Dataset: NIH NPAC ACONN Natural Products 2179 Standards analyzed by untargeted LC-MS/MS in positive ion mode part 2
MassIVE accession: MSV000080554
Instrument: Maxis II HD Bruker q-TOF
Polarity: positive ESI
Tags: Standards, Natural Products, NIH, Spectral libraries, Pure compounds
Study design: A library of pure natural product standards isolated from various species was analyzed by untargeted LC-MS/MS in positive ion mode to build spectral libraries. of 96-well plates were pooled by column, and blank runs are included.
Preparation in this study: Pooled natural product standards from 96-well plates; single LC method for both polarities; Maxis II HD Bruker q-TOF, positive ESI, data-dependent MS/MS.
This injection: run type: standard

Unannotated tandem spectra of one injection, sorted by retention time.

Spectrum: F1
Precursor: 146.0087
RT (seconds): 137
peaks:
86.004;548
86.993;309
90.949;915
95.009;1000
96.000;670
100.943;376
104.016;455
116.977;259
134.920;875
135.926;316
END

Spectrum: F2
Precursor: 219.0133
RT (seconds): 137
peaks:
97.008;65
119.087;76
125.972;97
140.998;157
143.931;98
143.984;520
145.035;69
158.950;96
159.007;1000
201.002;75
END

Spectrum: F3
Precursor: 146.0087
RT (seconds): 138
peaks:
72.935;292
74.941;179
86.992;388
88.968;201
90.953;524
95.009;595
104.018;326
115.977;185
116.913;183
134.918;1000
END

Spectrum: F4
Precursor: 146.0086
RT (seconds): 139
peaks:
71.929;388
72.937;455
86.993;943
90.948;704
95.008;1000
104.016;998
116.909;649
132.927;387
134.921;983
136.917;418
END

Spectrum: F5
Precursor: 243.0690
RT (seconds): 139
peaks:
107.049;83
115.054;258
141.070;297
144.060;96
168.060;91
169.067;261
197.062;329
215.071;1000
216.075;76
243.065;409
END

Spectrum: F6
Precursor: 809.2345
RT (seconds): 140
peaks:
215.071;228
216.075;30
243.066;1000
244.070;125
END

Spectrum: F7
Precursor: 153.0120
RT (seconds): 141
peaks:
78.995;261
97.008;1000
101.015;147
104.997;120
109.008;120
110.019;244
123.010;201
140.979;243
141.015;177
141.990;97
END

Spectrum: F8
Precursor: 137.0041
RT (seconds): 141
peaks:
77.989;147
86.002;271
86.992;486
87.998;161
95.010;1000
95.998;272
104.015;167
109.990;67
116.006;87
125.009;71
END

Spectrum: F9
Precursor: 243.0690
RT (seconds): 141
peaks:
84.959;254
141.069;403
155.060;193
157.014;357
169.070;258
197.059;452
198.073;197
213.058;190
215.071;1000
243.066;550
END

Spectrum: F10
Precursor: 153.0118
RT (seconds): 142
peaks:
74.931;163
78.996;242
97.008;1000
101.012;139
104.983;114
104.997;149
109.013;127
123.010;379
141.018;138
141.988;141
END

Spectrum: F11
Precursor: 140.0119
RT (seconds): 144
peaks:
78.994;339
80.993;534
88.993;462
89.991;214
97.009;901
99.003;1000
110.012;213
117.014;298
124.965;987
125.003;310
END

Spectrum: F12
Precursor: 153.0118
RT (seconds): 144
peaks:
78.997;311
97.008;1000
101.015;248
104.993;121
109.012;119
118.019;132
122.968;118
123.009;213
140.978;201
141.989;220
END
